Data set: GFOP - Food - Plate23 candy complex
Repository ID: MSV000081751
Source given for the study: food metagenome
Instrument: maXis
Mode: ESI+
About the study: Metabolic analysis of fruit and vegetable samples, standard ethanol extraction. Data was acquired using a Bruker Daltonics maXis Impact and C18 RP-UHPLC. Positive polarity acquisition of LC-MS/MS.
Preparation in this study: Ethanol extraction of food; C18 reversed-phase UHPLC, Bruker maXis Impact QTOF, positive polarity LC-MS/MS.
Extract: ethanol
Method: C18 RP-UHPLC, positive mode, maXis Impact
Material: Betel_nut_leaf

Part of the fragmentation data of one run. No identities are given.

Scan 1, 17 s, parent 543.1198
major, over 15%: 381.0711 543.1194
minor, up to 15%: 112.8929 202.9196 365.0963 366.1021 382.0739 383.0693

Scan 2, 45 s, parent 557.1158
major, over 15%: 163.0389 164.0409
minor, up to 15%: 117.0320 135.0440 145.0301 165.0423 253.0140 255.0130 295.0345 297.0288 311.0355 315.0365 355.0336 379.0249 381.0766 397.0349 415.0558

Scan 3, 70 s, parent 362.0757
major, over 15%: 119.0489 147.0435 163.0388 219.0471
minor, up to 15%: 148.0482 164.0414 211.0131

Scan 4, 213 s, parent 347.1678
major, over 15%: 329.0656 347.1672
minor, up to 15%: 98.9755 177.0053 185.1125 188.0831 211.0249 215.0450 253.0323 257.1281 274.0406 274.1187 299.0549 300.0625 301.0676 311.0543 313.0659 330.0656

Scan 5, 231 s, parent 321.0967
major, over 15%: 119.0495 147.0437 209.0390
minor, up to 15%: 91.0541 103.0519 131.0505 148.0463 149.0559 191.0289 319.0578

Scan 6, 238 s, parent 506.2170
major, over 15%: 149.0573 258.1134 267.0661 294.1117 442.1643 460.1793 506.2170
minor, up to 15%: 121.0270 123.0433 147.0446 163.0373 173.0589 229.0739 270.1127 282.1134 295.1194 309.0780 320.1283 321.1421 322.1393 443.1815 461.1779

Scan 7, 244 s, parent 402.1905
major, over 15%: 123.0428 131.0491 194.0798 253.0726 254.0816 256.0852 268.0973 294.1031 362.1032 402.1881

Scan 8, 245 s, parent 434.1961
major, over 15%: 121.0634 131.0481 149.0599
minor, up to 15%: 103.0522 132.0547 138.0928 150.0647 271.0595

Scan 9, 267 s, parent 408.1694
major, over 15%: 103.0539 131.0483 149.0594 187.0067 205.0165 217.0821 223.0271 241.0378
minor, up to 15%: 132.0510 150.0630 206.0195 209.0394 218.9950 222.0205 224.0313 235.0914 237.0056 240.0319 242.0423 321.0709 353.0700 399.1083

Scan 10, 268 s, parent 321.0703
major, over 15%: 131.0484 191.0258 209.0384 223.0268 241.0349 321.0699
minor, up to 15%: 103.0526 149.0614 187.0080 193.0463 205.0182 208.0331 210.0428 224.0320 240.0251 282.0473 295.0519 319.0567

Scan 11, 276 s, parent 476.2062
major, over 15%: 131.0475 149.0610 162.0917 174.0915 176.1064 476.2089
minor, up to 15%: 123.0445 153.0531 160.0749 163.0911 175.0924 197.0601 257.0793 283.0912

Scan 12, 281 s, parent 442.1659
major, over 15%: 442.1650
minor, up to 15%: 123.0438 131.0490 148.0765 149.0589 160.0744 173.0592 197.0571 275.0657 277.0866 320.1255 440.1471

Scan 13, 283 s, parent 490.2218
major, over 15%: 123.0432 149.0587 162.0902 174.0913 257.0818 283.0987 490.2228
minor, up to 15%: 131.0501 132.0805 139.0373 147.0435 160.0752 161.0598 163.0943 173.0581 175.0962 176.1081 239.0643 265.0834 322.1436 336.1191 444.1805

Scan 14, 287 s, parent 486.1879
major, over 15%: 123.0432 149.0599 162.0896 174.0908 257.0825
minor, up to 15%: 131.0485 139.0385 147.0434 148.0484 160.0737 161.0736 163.0405 164.0709 167.0700 176.1059 265.0859 268.0921 269.0817 283.0941 296.1264 444.1791 486.1906

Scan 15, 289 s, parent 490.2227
major, over 15%: 162.0905 174.0910 490.2225
minor, up to 15%: 123.0432 131.0479 147.0436 149.0590 160.0749 161.0600 163.0938 175.0937 176.1059 200.1046 225.0535 243.0645 257.0802 265.0852 268.0946 283.0956 295.0987 402.1345 444.1816

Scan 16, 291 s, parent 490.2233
major, over 15%: 162.0911 176.1065 490.2227
minor, up to 15%: 107.0489 123.0437 160.0749 163.0937 174.0908 177.1100 225.0544 243.0658 268.0959 283.0963 295.0965 444.1807

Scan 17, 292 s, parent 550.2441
major, over 15%: 428.1480 429.1561 430.1626 442.1648 488.2070 489.2142 548.2283 550.2427
minor, up to 15%: 139.0375 149.0611 167.0697 188.0699 282.1114 294.1112 314.1053 320.1302 321.1324 364.1547 365.1622 443.1701 490.2195 504.1977

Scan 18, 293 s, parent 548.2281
major, over 15%: 320.1284 428.1489 429.1548 430.1596 442.1647 488.2063 489.2086 548.2302
minor, up to 15%: 131.0469 139.0369 149.0595 161.0596 167.0710 188.0703 294.1096 308.1266 321.1351 336.1262 364.1544 365.1616 443.1683 490.2141

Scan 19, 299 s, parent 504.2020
major, over 15%: 123.0434 308.1288 336.1229 337.1266
minor, up to 15%: 131.0487 149.0602 162.0907 176.1064 200.1040 208.0960 295.0986 309.1309 318.1144 366.1343 434.1313 444.1822 504.2037

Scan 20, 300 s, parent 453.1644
major, over 15%: 254.1063 453.1668
minor, up to 15%: 131.0497 238.0868 347.1365 365.1484 393.1385 412.1214

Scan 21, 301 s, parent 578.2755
major, over 15%: 472.1795 473.1797 486.1917 488.2053 532.2345 533.2363 578.2784
minor, up to 15%: 139.0384 149.0559 167.0682 320.1237 326.1380 352.1487 364.1552 427.1446 430.1595 440.1526 442.1657 474.1856 487.1971 489.2122 534.2452

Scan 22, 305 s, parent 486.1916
major, over 15%: 440.1497 441.1530 486.1919
minor, up to 15%: 123.0472 198.0923 212.1076 279.0644 280.0728 293.0855 321.1267 442.1603

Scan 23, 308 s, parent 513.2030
major, over 15%: 426.1307 427.1392 431.1369 496.1770 497.1806
minor, up to 15%: 131.0496 149.0615 309.1078 349.1095 360.0539 363.0385 382.1719 384.1297 399.1442 403.1424 425.1223 429.1606 432.1396 433.1477 456.1824 468.1837 498.1892

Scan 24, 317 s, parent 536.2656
major, over 15%: 123.0431 161.0563 162.0902 174.0911 176.1071 220.1331 308.1302 368.1809 444.1784 490.2198 491.2254
minor, up to 15%: 131.0479 143.0480 146.0934 149.0570 160.0771 163.0948 175.0976 177.1066 284.1239 342.1677 445.1824

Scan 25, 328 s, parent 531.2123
major, over 15%: 131.0470 149.0583 334.1436 348.1219 349.1279 365.1506 366.1538
minor, up to 15%: 123.0456 162.0913 167.0708 212.1071 305.1313 321.1448 335.1498 367.1510 471.1983 473.1903 488.2003 511.2509 512.2589 529.2682 531.2101

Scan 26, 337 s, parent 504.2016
major, over 15%: 123.0447 198.0902 308.1284 309.1315 336.1237
minor, up to 15%: 124.0477 131.0482 199.0934 267.0878 281.0811 306.1118 310.1340 320.1316 334.1071 337.1241 348.1213 429.1584 458.1641 460.1783 488.2083 489.2087 504.2017

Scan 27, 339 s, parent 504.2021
major, over 15%: 123.0444 308.1277 336.1220 460.1740
minor, up to 15%: 131.0496 148.0764 149.0603 160.0791 161.0597 175.0728 198.0893 267.0874 281.0826 306.1135 309.1295 320.1246 348.1272 429.1580 432.1791 458.1623 461.1810 504.2008

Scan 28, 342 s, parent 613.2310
major, over 15%: 277.0706 318.1101 319.1135
minor, up to 15%: 278.0733

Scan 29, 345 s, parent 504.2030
major, over 15%: 123.0439 131.0490 149.0597 284.1283 308.1282 309.1310 336.1230
minor, up to 15%: 132.0793 198.0921 199.0959 285.1307 293.0804 306.1138 312.1248 313.1296 320.1233 337.1261 348.1249 460.1790

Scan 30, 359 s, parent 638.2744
major, over 15%: 123.0426 638.2781
minor, up to 15%: 124.0490 139.0388 149.0569 162.0912 172.1105 187.0717 225.0465 243.0641 269.0784 442.1668 446.1888 592.2373 635.2601

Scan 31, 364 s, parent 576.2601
major, over 15%: 131.0488 382.1674 530.2181 531.2200
minor, up to 15%: 103.0533 149.0605 167.0714 296.1290 364.1486 365.1642 383.1682 407.1759 444.1756 532.2259 576.2601

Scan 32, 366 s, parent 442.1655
major, over 15%: 318.1122 319.1157 358.1436 359.1477 374.1031 374.1380 375.1457 403.1415
minor, up to 15%: 226.0859 228.0652 229.0710 239.0935 242.0800 317.1032 332.1273 346.1427 347.1512 357.1349 360.1224 376.1483 386.1385 404.1434

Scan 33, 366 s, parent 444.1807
major, over 15%: 318.1122 319.1155 358.1437 359.1471 374.1035 374.1380 375.1458 403.1411
minor, up to 15%: 226.0858 228.0652 229.0713 239.0937 242.0804 317.1038 332.1285 346.1434 347.1500 357.1348 360.1241 376.1494 386.1375 404.1445

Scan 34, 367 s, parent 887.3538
major, over 15%: 375.1466 403.1410 444.1805 445.1842
minor, up to 15%: 318.1129 358.1437 376.1500 404.1445 446.1872

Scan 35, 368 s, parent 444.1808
major, over 15%: 318.1121 319.1156 358.1435 359.1473 374.1042 374.1378 375.1457 403.1414
minor, up to 15%: 226.0858 228.0657 239.0940 242.0807 252.1015 317.1036 332.1275 346.1433 347.1506 357.1345 360.1245 362.1025 376.1493 404.1442

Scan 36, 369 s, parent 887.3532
major, over 15%: 375.1475 376.1493 403.1409 444.1803 445.1832
minor, up to 15%: 255.0881 318.1129 319.1135 347.1556 358.1436 359.1508 374.1467 404.1437 416.1803 446.1854 466.1581

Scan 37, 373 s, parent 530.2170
major, over 15%: 314.1026 318.1120 325.1339 328.1171 329.1226 341.1241 402.1376 404.1476 444.1840 461.1826
minor, up to 15%: 149.0580 374.1383 388.1526 403.1372 405.1446 416.1479 445.1839 460.1752 462.1818 488.2052 489.1849 530.2139

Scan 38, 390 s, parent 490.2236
major, over 15%: 123.0433 131.0486 148.0751 149.0591 174.0907 296.1292
minor, up to 15%: 103.0532 120.0793 124.0469 132.0548 146.0607 147.0438 150.0629 153.0523 167.0695 173.0836 192.1021 255.0860 297.1285 340.1552 362.1378 387.1060

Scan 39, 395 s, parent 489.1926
major, over 15%: 123.0442 131.0478 137.0592 165.0537 193.0843 256.0722
minor, up to 15%: 149.0623 162.0926 166.0565 167.0699 192.1017 194.0912 217.1064 255.0901 257.0789 277.0808 296.1308 340.1580 342.1658 401.1239 407.1194 447.1664

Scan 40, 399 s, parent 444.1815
major, over 15%: 344.0918 357.1345 362.1075 403.1419 404.1420
minor, up to 15%: 123.0429 201.0562 211.0783 225.1013 316.1004 334.1123 345.0952 356.1271 358.1390 363.1071 374.0752 384.1262 385.1273 398.1756 402.1176 405.1402 427.1703

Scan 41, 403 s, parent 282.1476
major, over 15%: 148.0760 149.0805 182.0598 200.0697 213.0543 241.1099
minor, up to 15%: 108.0417 120.0803 131.0483 132.0641 133.0568 183.0659 201.0700 212.1058 214.0569 222.0934 224.1090 242.1114

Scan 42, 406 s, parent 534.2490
major, over 15%: 123.0448 149.0555 162.0918 167.0691 175.0735 261.2224 262.2237 269.0843 306.1147 320.1296 335.2622 367.1710 429.1612 442.1582 488.2141

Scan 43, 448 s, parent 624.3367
major, over 15%: 323.1615 622.0286
minor, up to 15%: 187.0360 324.1649 341.1716 477.9891 540.0049 558.0137

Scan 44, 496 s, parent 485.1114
major, over 15%: 485.1144
minor, up to 15%: 225.0437 225.0660 227.0426 301.0564 302.0675

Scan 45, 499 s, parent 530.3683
major, over 15%: 159.0800 161.0957 191.1065
minor, up to 15%: 131.0846 133.1054 160.0830 163.0741 189.0899 192.1103 233.1539

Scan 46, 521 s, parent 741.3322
major, over 15%: 741.3298
minor, up to 15%: 95.0870 184.0678 337.2690 533.2556 534.2539 593.2852 599.5027 600.5045 601.5089 603.5404 605.2753 606.2776 617.2762 681.3062 682.3113 739.3926

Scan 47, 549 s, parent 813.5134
major, over 15%: 184.0746 813.5129
minor, up to 15%: 519.2902 520.2990 535.2904 599.5073

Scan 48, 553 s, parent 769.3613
major, over 15%: 769.3606
minor, up to 15%: 184.0719 561.2846 562.2983 620.2997 621.3083 622.3101 623.3112 633.3173 634.3130 709.3374 710.3303 711.3618 723.3268 741.3381

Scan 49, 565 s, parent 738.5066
major, over 15%: 120.9665 164.0081 306.2783 575.5034 576.5069 597.4874 598.4896 599.4976 601.5211 695.4626 696.4620 738.5070
minor, up to 15%: 95.0835 123.1149 184.0731 263.2400 337.2683 415.2220 433.2346 439.2178 600.5032 602.5276

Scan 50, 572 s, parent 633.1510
major, over 15%: 357.0686 633.1507
minor, up to 15%: 223.0646 224.0638 225.0497 285.0078 286.0100 287.0077 299.0636 300.0645 301.0608 302.0653 355.0689 356.0714 358.0699 359.0299 359.0629 360.0283 361.0275 371.1063 373.0940 431.0868

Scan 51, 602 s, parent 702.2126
major, over 15%: 184.0727 223.0634 225.0426 285.0094 299.0618 355.0702 356.0707 357.0680 359.0291 371.1008 429.0888
minor, up to 15%: 167.0550 224.0629 281.0496 297.0808 300.0613 301.0599 360.0279 361.0259 372.0987 373.0862 430.0867

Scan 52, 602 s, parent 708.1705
major, over 15%: 708.1697
minor, up to 15%: 184.0730 223.0623 225.0436 226.0412 285.0084 287.0073 299.0596 300.0656 301.0569 302.0608 355.0689 356.0700 357.0659 358.0646 359.0263 359.0655 360.0303 361.0274 362.0258 431.0885 563.5070

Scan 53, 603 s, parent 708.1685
major, over 15%: 184.0738 708.1694
minor, up to 15%: 185.0769 223.0663 225.0540 283.0539 287.0100 299.0582 301.0555 355.0734 356.0718 357.0641 358.0725 359.0349 359.0659 360.0297 361.0288 362.0386 564.4989

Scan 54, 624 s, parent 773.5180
major, over 15%: 184.0730 773.5190
minor, up to 15%: 95.0846 124.9997 185.0802 195.0012 311.2560 495.2933 496.2854 519.2875 520.2957 601.5142 602.5110 633.5028 770.5021 770.5767

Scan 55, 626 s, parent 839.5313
major, over 15%: 575.5040 576.5051 577.5108 839.5283
minor, up to 15%: 123.1147 239.2351 263.2374 264.2379 313.2726 314.2726 335.2618 561.3013 562.3088 578.5164 651.5493

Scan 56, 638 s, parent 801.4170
major, over 15%: 633.5061 634.5098
minor, up to 15%: 195.0878 355.2820 523.4705 635.5142 659.5190

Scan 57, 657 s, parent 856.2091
major, over 15%: 299.0634 355.0687 356.0696 357.0674 856.2056
minor, up to 15%: 223.0630 225.0605 283.0191 285.0128 287.0063 300.0615 301.0604 358.0714 359.0284 361.0251 371.0984 373.1013 374.0966 429.0845 431.0896 685.5366 686.5428

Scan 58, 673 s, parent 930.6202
major, over 15%: 930.6198
minor, up to 15%: 574.1823 575.1901 577.5231 619.1833 651.2089 652.2178 653.2084 707.4586 928.1413 928.6467

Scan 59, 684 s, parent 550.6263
major, over 15%: 550.6282
minor, up to 15%: 550.5456

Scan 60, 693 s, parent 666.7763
major, over 15%: 666.7709
minor, up to 15%: 481.3009 651.4354 651.7812

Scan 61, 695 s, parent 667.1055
major, over 15%: 667.1056
minor, up to 15%: 394.2397 481.3053 649.4151 651.4438 651.7702 652.1003

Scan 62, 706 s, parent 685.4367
major, over 15%: 685.4363
minor, up to 15%: 685.2828

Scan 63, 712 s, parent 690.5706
major, over 15%: 383.3153 439.3764 467.4095 489.3855 686.4499 686.7856 687.1202 687.4442 688.4396 690.5728
minor, up to 15%: 411.3400 461.3596 687.7674
